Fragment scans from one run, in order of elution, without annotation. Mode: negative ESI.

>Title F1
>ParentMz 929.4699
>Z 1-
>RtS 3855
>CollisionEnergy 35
│ Peak m/z │ rel_int │
│ 306.208 │ 999 │
│ 622.474 │ 394 │
│ 732.026 │ 73 │
│ 806.178 │ 99 │
│ 849.210 │ 77 │
│ 870.880 │ 158 │
│ 885.205 │ 151 │
│ 893.245 │ 161 │
│ 911.955 │ 606 │
│ 914.232 │ 86 │

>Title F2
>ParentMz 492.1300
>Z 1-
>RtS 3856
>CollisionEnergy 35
│ Peak m/z │ rel_int │
│ 295.325 │ 56 │
│ 386.315 │ 30 │
│ 420.260 │ 58 │
│ 445.390 │ 51 │
│ 448.366 │ 51 │
│ 454.221 │ 405 │
│ 455.299 │ 151 │
│ 456.270 │ 999 │
│ 473.828 │ 39 │
│ 477.290 │ 26 │

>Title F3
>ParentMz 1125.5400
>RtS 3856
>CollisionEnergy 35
│ Peak m/z │ rel_int │
│ 661.776 │ 853 │
│ 949.255 │ 134 │
│ 961.625 │ 649 │
│ 962.953 │ 999 │
│ 1080.809 │ 212 │
│ 1107.831 │ 616 │

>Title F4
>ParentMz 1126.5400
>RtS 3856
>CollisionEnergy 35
│ Peak m/z │ rel_int │
│ 329.313 │ 81 │
│ 772.078 │ 184 │
│ 1019.539 │ 999 │
│ 1103.888 │ 360 │
│ 1109.592 │ 131 │

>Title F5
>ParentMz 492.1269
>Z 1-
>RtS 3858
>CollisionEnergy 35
│ Peak m/z │ rel_int │
│ 295.251 │ 52 │
│ 420.308 │ 44 │
│ 430.324 │ 19 │
│ 445.487 │ 25 │
│ 448.309 │ 75 │
│ 454.201 │ 480 │
│ 455.161 │ 115 │
│ 456.229 │ 999 │
│ 457.145 │ 50 │
│ 476.947 │ 28 │

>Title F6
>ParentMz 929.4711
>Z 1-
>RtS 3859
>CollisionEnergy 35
│ Peak m/z │ rel_int │
│ 288.097 │ 63 │
│ 291.929 │ 64 │
│ 306.189 │ 999 │
│ 622.410 │ 212 │
│ 684.513 │ 64 │
│ 795.093 │ 82 │
│ 882.468 │ 60 │
│ 885.415 │ 110 │
│ 910.883 │ 103 │
│ 911.869 │ 101 │

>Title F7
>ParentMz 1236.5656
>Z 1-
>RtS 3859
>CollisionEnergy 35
│ Peak m/z │ rel_int │
│ 523.189 │ 43 │
│ 551.466 │ 59 │
│ 613.190 │ 103 │
│ 929.562 │ 999 │
│ 1112.895 │ 57 │
│ 1124.929 │ 99 │
│ 1148.416 │ 115 │
│ 1189.147 │ 98 │
│ 1217.947 │ 128 │
│ 1221.070 │ 73 │

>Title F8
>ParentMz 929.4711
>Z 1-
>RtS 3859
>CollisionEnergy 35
│ Peak m/z │ rel_int │
│ 306.182 │ 999 │
│ 307.142 │ 180 │
│ 622.299 │ 182 │
│ 623.456 │ 75 │
│ 624.775 │ 152 │
│ 653.357 │ 119 │
│ 777.180 │ 138 │
│ 838.125 │ 71 │
│ 894.044 │ 123 │
│ 912.288 │ 98 │

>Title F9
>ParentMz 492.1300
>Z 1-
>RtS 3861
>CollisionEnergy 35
│ Peak m/z │ rel_int │
│ 295.360 │ 65 │
│ 297.216 │ 34 │
│ 403.336 │ 23 │
│ 420.283 │ 43 │
│ 430.192 │ 35 │
│ 448.215 │ 76 │
│ 454.181 │ 515 │
│ 455.174 │ 185 │
│ 456.315 │ 999 │
│ 457.364 │ 29 │

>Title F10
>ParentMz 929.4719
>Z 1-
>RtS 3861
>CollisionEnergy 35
│ Peak m/z │ rel_int │
│ 306.141 │ 999 │
│ 608.984 │ 68 │
│ 613.580 │ 85 │
│ 622.675 │ 180 │
│ 734.741 │ 45 │
│ 792.424 │ 82 │
│ 841.025 │ 60 │
│ 868.600 │ 46 │
│ 885.244 │ 93 │
│ 911.210 │ 223 │

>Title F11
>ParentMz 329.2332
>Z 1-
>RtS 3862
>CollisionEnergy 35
│ Peak m/z │ rel_int │
│ 155.141 │ 119 │
│ 181.102 │ 99 │
│ 201.092 │ 259 │
│ 209.192 │ 73 │
│ 211.202 │ 115 │
│ 215.172 │ 84 │
│ 285.270 │ 79 │
│ 293.287 │ 252 │
│ 309.341 │ 73 │
│ 311.275 │ 999 │

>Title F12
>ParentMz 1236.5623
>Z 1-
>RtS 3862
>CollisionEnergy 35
│ Peak m/z │ rel_int │
│ 569.135 │ 85 │
│ 613.464 │ 123 │
│ 829.129 │ 22 │
│ 863.535 │ 61 │
│ 929.410 │ 999 │
│ 969.877 │ 44 │
│ 1192.385 │ 561 │
│ 1218.694 │ 29 │

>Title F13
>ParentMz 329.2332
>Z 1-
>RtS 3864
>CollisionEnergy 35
│ Peak m/z │ rel_int │
│ 155.066 │ 170 │
│ 181.117 │ 194 │
│ 201.103 │ 300 │
│ 209.113 │ 148 │
│ 211.079 │ 86 │
│ 275.245 │ 93 │
│ 293.234 │ 507 │
│ 309.270 │ 111 │
│ 311.324 │ 999 │
│ 314.123 │ 89 │

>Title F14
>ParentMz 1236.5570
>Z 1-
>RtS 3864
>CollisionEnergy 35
│ Peak m/z │ rel_int │
│ 404.246 │ 60 │
│ 613.457 │ 205 │
│ 705.292 │ 80 │
│ 929.452 │ 999 │
│ 931.014 │ 86 │
│ 1073.330 │ 24 │
│ 1174.966 │ 24 │
│ 1192.288 │ 230 │
│ 1192.896 │ 282 │
│ 1205.256 │ 143 │

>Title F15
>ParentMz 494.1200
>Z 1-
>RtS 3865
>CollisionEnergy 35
│ Peak m/z │ rel_int │
│ 369.301 │ 73 │
│ 405.733 │ 75 │
│ 450.282 │ 83 │
│ 455.459 │ 224 │
│ 456.285 │ 961 │
│ 457.348 │ 471 │
│ 458.272 │ 999 │
│ 476.238 │ 196 │
│ 479.321 │ 87 │
│ 485.718 │ 92 │

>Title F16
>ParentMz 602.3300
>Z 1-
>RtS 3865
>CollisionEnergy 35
│ Peak m/z │ rel_int │
│ 241.098 │ 229 │
│ 243.098 │ 320 │
│ 283.187 │ 536 │
│ 284.278 │ 999 │
│ 285.331 │ 653 │
│ 315.097 │ 273 │
│ 316.132 │ 223 │
│ 317.197 │ 399 │
│ 420.299 │ 213 │
│ 421.349 │ 525 │

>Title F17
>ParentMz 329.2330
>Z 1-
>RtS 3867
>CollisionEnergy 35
│ Peak m/z │ rel_int │
│ 155.003 │ 166 │
│ 181.141 │ 161 │
│ 199.211 │ 113 │
│ 201.132 │ 519 │
│ 209.091 │ 193 │
│ 215.090 │ 141 │
│ 275.323 │ 101 │
│ 293.252 │ 437 │
│ 311.263 │ 999 │
│ 314.297 │ 109 │

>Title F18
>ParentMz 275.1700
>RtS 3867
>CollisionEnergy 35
│ Peak m/z │ rel_int │
│ 230.977 │ 21 │
│ 257.252 │ 999 │
│ 259.142 │ 26 │

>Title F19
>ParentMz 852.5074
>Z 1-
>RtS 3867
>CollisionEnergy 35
│ Peak m/z │ rel_int │
│ 701.394 │ 77 │
│ 713.377 │ 17 │
│ 741.115 │ 31 │
│ 754.123 │ 18 │
│ 781.627 │ 23 │
│ 783.913 │ 31 │
│ 792.755 │ 37 │
│ 793.528 │ 999 │
│ 806.058 │ 31 │
│ 808.663 │ 22 │

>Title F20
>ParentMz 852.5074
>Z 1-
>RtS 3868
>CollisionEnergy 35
│ Peak m/z │ rel_int │
│ 696.463 │ 27 │
│ 702.359 │ 55 │
│ 713.708 │ 46 │
│ 734.843 │ 39 │
│ 781.529 │ 91 │
│ 782.415 │ 81 │
│ 791.357 │ 36 │
│ 793.439 │ 999 │
│ 794.476 │ 680 │
│ 806.840 │ 109 │

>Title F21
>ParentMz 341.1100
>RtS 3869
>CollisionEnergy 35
│ Peak m/z │ rel_int │
│ 112.969 │ 113 │
│ 131.010 │ 103 │
│ 142.873 │ 114 │
│ 160.986 │ 117 │
│ 178.936 │ 455 │
│ 296.966 │ 282 │
│ 323.219 │ 999 │
│ 325.365 │ 104 │
│ 326.184 │ 197 │
│ 327.256 │ 114 │

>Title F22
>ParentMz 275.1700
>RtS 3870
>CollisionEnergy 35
│ Peak m/z │ rel_int │
│ 231.056 │ 24 │
│ 257.176 │ 999 │
│ 259.012 │ 31 │

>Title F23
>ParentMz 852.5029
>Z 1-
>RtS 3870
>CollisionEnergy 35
│ Peak m/z │ rel_int │
│ 441.139 │ 27 │
│ 525.430 │ 29 │
│ 687.763 │ 21 │
│ 701.406 │ 34 │
│ 713.570 │ 33 │
│ 749.562 │ 16 │
│ 763.666 │ 33 │
│ 767.995 │ 14 │
│ 793.489 │ 999 │
│ 820.577 │ 38 │

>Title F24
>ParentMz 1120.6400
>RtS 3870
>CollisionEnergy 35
│ Peak m/z │ rel_int │
│ 854.252 │ 79 │
│ 1010.044 │ 999 │
│ 1045.762 │ 190 │
│ 1073.991 │ 238 │
│ 1077.328 │ 153 │
│ 1090.002 │ 520 │
│ 1101.848 │ 190 │
│ 1103.908 │ 195 │

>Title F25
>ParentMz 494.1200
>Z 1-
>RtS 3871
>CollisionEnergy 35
│ Peak m/z │ rel_int │
│ 296.273 │ 109 │
│ 393.030 │ 43 │
│ 448.053 │ 132 │
│ 449.288 │ 61 │
│ 450.173 │ 98 │
│ 455.159 │ 236 │
│ 456.227 │ 999 │
│ 457.153 │ 468 │
│ 458.300 │ 689 │
│ 461.438 │ 39 │

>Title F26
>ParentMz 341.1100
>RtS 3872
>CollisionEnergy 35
│ Peak m/z │ rel_int │
│ 112.956 │ 236 │
│ 161.094 │ 175 │
│ 178.944 │ 638 │
│ 297.092 │ 361 │
│ 305.145 │ 159 │
│ 323.274 │ 999 │
│ 324.090 │ 174 │
│ 325.277 │ 454 │
│ 326.126 │ 381 │
│ 327.012 │ 128 │

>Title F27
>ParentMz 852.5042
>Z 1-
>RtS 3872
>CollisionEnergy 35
│ Peak m/z │ rel_int │
│ 606.036 │ 35 │
│ 669.452 │ 66 │
│ 682.484 │ 22 │
│ 701.488 │ 36 │
│ 713.405 │ 68 │
│ 750.945 │ 16 │
│ 771.401 │ 26 │
│ 781.548 │ 65 │
│ 793.489 │ 999 │
│ 822.180 │ 17 │

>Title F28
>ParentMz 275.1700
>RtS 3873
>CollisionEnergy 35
│ Peak m/z │ rel_int │
│ 231.188 │ 15 │
│ 257.174 │ 999 │
│ 259.290 │ 24 │

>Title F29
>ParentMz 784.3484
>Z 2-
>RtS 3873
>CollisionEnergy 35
│ Peak m/z │ rel_int │
│ 290.182 │ 258 │
│ 454.215 │ 210 │
│ 641.431 │ 63 │
│ 664.376 │ 110 │
│ 684.311 │ 110 │
│ 709.460 │ 62 │
│ 748.272 │ 174 │
│ 766.348 │ 68 │
│ 1278.643 │ 999 │
│ 1279.645 │ 319 │

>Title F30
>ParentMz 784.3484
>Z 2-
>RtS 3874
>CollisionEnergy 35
│ Peak m/z │ rel_int │
│ 290.197 │ 871 │
│ 454.410 │ 121 │
│ 641.441 │ 117 │
│ 713.345 │ 134 │
│ 717.004 │ 111 │
│ 766.639 │ 157 │
│ 767.326 │ 150 │
│ 1278.462 │ 999 │
│ 1279.595 │ 550 │
│ 1280.588 │ 253 │

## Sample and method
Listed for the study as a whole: food metagenome, blank sample
MS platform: LTQ-FT (Thermo Fisher Scientific)
Sample: organism: food metagenome; food: Pork sausage Vienna
Study: Untargeted metabolome analysis of foods using LC-MS (1)
Accession: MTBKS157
